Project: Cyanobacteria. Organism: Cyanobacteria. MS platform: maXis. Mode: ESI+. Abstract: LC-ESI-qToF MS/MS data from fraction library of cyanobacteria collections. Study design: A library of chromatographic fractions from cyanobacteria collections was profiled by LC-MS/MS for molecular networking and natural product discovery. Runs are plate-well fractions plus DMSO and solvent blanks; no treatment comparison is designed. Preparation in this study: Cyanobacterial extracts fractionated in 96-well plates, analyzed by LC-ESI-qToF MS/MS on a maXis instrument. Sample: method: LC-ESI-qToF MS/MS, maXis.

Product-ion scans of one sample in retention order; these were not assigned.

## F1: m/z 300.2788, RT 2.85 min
ProductMz: 109.1020 132.9477 140.1428 155.0474 161.0972 162.9801 209.1483 215.0624 221.1186 263.7368 264.2225 276.1108 292.0672 300.2789
Int.: 0.02 0.02 0.11 0.02 0.02 0.02 0.02 0.02 0.02 0.04 0.02 0.02 0.03 1.00

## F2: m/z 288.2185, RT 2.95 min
ProductMz: 100.1122 101.1308 114.1281 144.1123 146.1191 160.1366 162.9749 173.0924 192.0176 202.9838 209.1112 217.0310 240.9763 288.2166
Int.: 0.27 0.07 0.16 0.08 0.07 0.07 0.06 0.07 0.08 0.06 0.10 0.08 0.07 1.00

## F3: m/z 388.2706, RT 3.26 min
ProductMz: 114.1279 119.0697 122.0526 136.9764 148.1122 149.1116 204.1109 207.1390 208.0423 216.9458 237.0775 287.1320 312.9901 388.2696
Int.: 0.29 0.05 0.05 0.05 0.21 0.05 0.05 0.05 0.05 0.05 0.05 0.05 0.08 1.00

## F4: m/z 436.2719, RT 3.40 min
ProductMz: 114.1298 259.1472 301.2847 318.1413 348.1399 359.1509 361.1566 367.1574 372.1434 375.8848 416.9096 433.2149 434.2538 436.2689
Int.: 0.10 0.07 0.05 0.04 0.06 0.04 0.04 0.04 0.05 0.05 0.04 0.05 0.09 1.00

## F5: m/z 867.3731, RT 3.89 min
ProductMz: 306.1094 312.9268 372.2089 437.0460 437.1926 453.1656 454.1658 455.1683 535.7979 683.9037 695.8906 779.8668 794.8785 821.3851
Int.: 0.07 0.08 0.07 0.08 0.20 1.00 0.40 0.13 0.07 0.06 0.07 0.06 0.07 0.10

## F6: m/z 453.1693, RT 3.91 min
ProductMz: 152.9478 215.0620 237.1142 249.1451 297.1015 301.2709 314.8697 357.8471 367.1256 392.2227 406.2122 449.9488 450.3099 453.1669
Int.: 0.03 0.04 0.03 0.03 0.03 0.03 0.04 0.03 0.03 0.04 0.03 0.04 0.03 1.00

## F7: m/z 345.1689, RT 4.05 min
ProductMz: 136.0497 150.0790 151.0975 165.0905 192.9065 221.1167 228.9387 271.1359 287.1252 307.1409 321.9048 338.4051 343.2169 345.1682
Int.: 0.04 0.04 0.03 0.03 0.03 0.03 0.04 0.05 0.03 0.04 0.04 0.04 0.04 1.00

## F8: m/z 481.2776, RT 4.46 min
ProductMz: 155.0323 159.0628 207.1346 277.1760 289.1760 290.1809 306.2103 307.1880 308.8455 334.2477 379.2441 428.9823 479.2551 481.2758
Int.: 0.08 0.10 0.09 0.09 0.12 0.15 0.08 0.34 0.11 0.08 0.12 0.09 0.37 1.00

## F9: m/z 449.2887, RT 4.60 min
ProductMz: 199.0895 207.1420 226.9617 262.2276 276.9381 289.1525 289.9247 297.2909 317.1059 375.1330 416.2298 431.2736 447.2749 449.2870
Int.: 0.06 0.06 0.08 0.07 0.07 0.06 0.07 0.07 0.07 0.05 0.06 0.05 0.30 1.00

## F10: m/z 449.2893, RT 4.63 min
ProductMz: 119.0892 155.0497 166.1356 177.0451 302.2702 334.8376 335.1654 362.8949 428.2161 432.1294 445.1301 445.4745 447.2714 449.2851
Int.: 0.03 0.03 0.04 0.03 0.03 0.03 0.03 0.03 0.03 0.03 0.03 0.03 0.22 1.00

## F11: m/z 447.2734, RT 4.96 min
ProductMz: 203.0774 289.8739 322.0944 328.2314 367.1311 392.8383 401.2457 403.8253 405.1663 437.1794 445.1724 445.2186 445.3319 447.2729
Int.: 0.10 0.09 0.09 0.09 0.07 0.10 0.08 0.07 0.08 0.08 0.10 0.08 0.09 1.00

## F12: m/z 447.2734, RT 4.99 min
ProductMz: 153.0659 156.9513 159.1205 225.9940 252.1606 333.1933 367.2490 372.2011 383.1469 401.1815 428.1624 439.7504 444.2460 447.2726
Int.: 0.06 0.05 0.05 0.05 0.05 0.06 0.07 0.06 0.06 0.05 0.06 0.06 0.06 1.00

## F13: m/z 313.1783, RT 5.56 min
ProductMz: 199.1317 216.9930 230.8932 230.9612 231.9271 260.1723 278.0987 283.1866 288.1180 295.1023 302.2982 311.2043 311.2640 313.1777
Int.: 0.06 0.07 0.11 0.06 0.07 0.07 0.07 0.06 0.07 0.07 0.08 0.06 0.06 1.00

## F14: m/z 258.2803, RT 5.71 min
ProductMz: 103.0775 120.0948 133.1014 143.1438 149.0888 151.1464 174.9775 214.1320 231.1575 236.9550 255.0259 256.2645 256.3048 258.2802
Int.: 0.08 0.07 0.06 0.06 0.06 0.06 0.06 0.07 0.09 0.06 0.06 0.11 0.06 1.00

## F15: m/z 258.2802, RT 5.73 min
ProductMz: 103.1078 133.1037 151.1098 153.1252 171.0117 189.1764 190.0260 213.1633 216.9371 225.2079 227.1505 236.9891 256.2631 258.2790
Int.: 0.05 0.04 0.05 0.05 0.04 0.07 0.04 0.06 0.06 0.05 0.05 0.05 0.09 1.00

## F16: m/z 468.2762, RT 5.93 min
ProductMz: 121.0995 176.0987 202.1146 288.3045 306.1624 349.8996 371.8374 383.1596 385.1765 387.2489 401.2743 441.1258 466.5352 468.2769
Int.: 0.08 0.08 0.09 0.09 0.11 0.09 0.10 0.16 0.08 0.10 0.08 0.08 0.15 1.00

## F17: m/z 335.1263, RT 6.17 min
ProductMz: 100.8827 128.9574 153.0611 205.9149 218.0908 227.0906 253.0117 258.2787 259.1650 279.1782 317.1555 333.1719 333.2007 335.1264
Int.: 0.03 0.05 0.04 0.03 0.03 0.03 0.05 0.04 0.03 0.03 0.05 0.04 0.06 1.00

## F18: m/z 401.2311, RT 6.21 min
ProductMz: 156.0825 167.0732 192.9314 198.1468 228.8995 245.0716 299.1982 301.1376 313.1273 317.8432 363.9060 399.2385 399.2788 401.2302
Int.: 0.04 0.04 0.03 0.03 0.04 0.04 0.04 0.14 0.04 0.04 0.04 0.04 0.03 1.00

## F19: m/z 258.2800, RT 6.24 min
ProductMz: 103.0755 136.0243 158.9675 173.1317 189.1627 197.9733 215.9211 217.1102 218.1088 225.1154 242.1362 256.2616 256.2999 258.2797
Int.: 0.07 0.07 0.06 0.06 0.06 0.12 0.06 0.07 0.07 0.06 0.09 0.20 0.30 1.00

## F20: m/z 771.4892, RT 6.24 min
ProductMz: 256.9685 323.1667 335.1291 410.8669 430.9181 639.7481 644.8831 659.7668 660.7999 672.2068 689.0508 769.3898 771.4814
Int.: 0.05 0.06 0.07 0.05 0.07 0.06 0.05 0.06 0.06 0.06 0.05 0.05 1.00

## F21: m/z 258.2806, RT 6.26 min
ProductMz: 80.1109 95.0833 131.0906 141.0299 147.1167 155.1487 156.0624 177.0767 224.1249 240.9421 241.1460 253.0780 256.2974 258.2799
Int.: 0.04 0.05 0.05 0.03 0.05 0.04 0.04 0.05 0.05 0.04 0.03 0.04 0.12 1.00

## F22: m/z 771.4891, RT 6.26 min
ProductMz: 205.1273 219.0999 288.1513 293.2175 335.1834 357.2110 415.2878 498.8818 586.7756 629.1149 695.2604 698.7389 705.3307 771.4810
Int.: 0.07 0.05 0.06 0.05 0.05 0.06 0.06 0.05 0.06 0.06 0.06 0.05 0.06 1.00

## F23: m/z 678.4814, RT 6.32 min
ProductMz: 189.1412 232.1122 281.1075 301.1335 376.8279 385.1451 397.7933 401.1187 569.6680 575.3063 607.2499 662.4379 675.2612 678.4902
Int.: 0.37 0.44 0.40 0.32 0.32 0.47 0.39 0.33 0.46 0.32 0.40 0.38 0.33 1.00

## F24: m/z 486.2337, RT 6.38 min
ProductMz: 121.1049 135.1192 144.1388 163.1128 180.1432 291.1770 329.0907 352.2845 353.2867 374.2686 375.2739 403.9100 423.2459 486.2320
Int.: 0.03 0.09 0.06 0.09 0.03 0.03 0.03 0.12 0.06 0.10 0.04 0.03 0.03 1.00

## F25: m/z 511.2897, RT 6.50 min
ProductMz: 207.1387 249.1472 251.1574 277.1794 281.0984 282.1040 307.1907 337.1940 377.2319 378.2301 479.2705 508.3326 509.3311 511.2862
Int.: 0.16 0.10 0.13 0.10 1.00 0.12 0.24 0.14 0.60 0.15 0.10 0.33 0.13 0.68

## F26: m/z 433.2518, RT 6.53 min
ProductMz: 145.1487 226.9495 343.9527 345.9155 351.7553 352.2843 354.2931 372.8621 374.2660 375.2712 398.2968 402.7700 431.2774 433.2497
Int.: 0.05 0.11 0.04 0.04 0.04 0.08 0.04 0.05 0.45 0.11 0.05 0.04 0.12 1.00

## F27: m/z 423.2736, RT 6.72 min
ProductMz: 56.9274 165.0909 213.0794 230.1484 279.1557 280.1636 281.1757 288.9295 307.1874 308.1948 309.2027 343.7502 420.2841 423.2700
Int.: 0.06 0.06 0.06 0.07 0.30 0.08 0.20 0.06 0.32 0.23 0.21 0.06 0.08 1.00

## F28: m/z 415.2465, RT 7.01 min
ProductMz: 220.1121 232.1546 271.1685 272.1435 272.1764 277.1107 287.9189 288.2128 297.2364 341.1729 342.1720 378.4250 397.2495 415.2435
Int.: 0.08 0.11 0.19 0.08 0.08 0.08 0.08 0.10 0.09 0.69 0.19 0.08 0.09 1.00

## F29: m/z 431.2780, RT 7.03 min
ProductMz: 161.0951 163.1105 226.9521 293.8896 319.1435 329.1912 338.1052 346.0303 375.1099 412.8582 416.9041 429.2579 429.3203 431.2764
Int.: 0.05 0.05 0.10 0.05 0.04 0.05 0.05 0.04 0.05 0.04 0.05 0.05 0.16 1.00

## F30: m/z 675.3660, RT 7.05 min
ProductMz: 120.0970 237.1389 318.9267 323.1847 349.1752 349.4225 373.7674 374.2642 375.2710 376.2737 382.3529 398.1936 426.2128 474.2594
Int.: 0.08 0.10 0.09 0.13 0.19 0.08 0.08 1.00 0.25 0.13 0.08 0.08 0.10 0.08
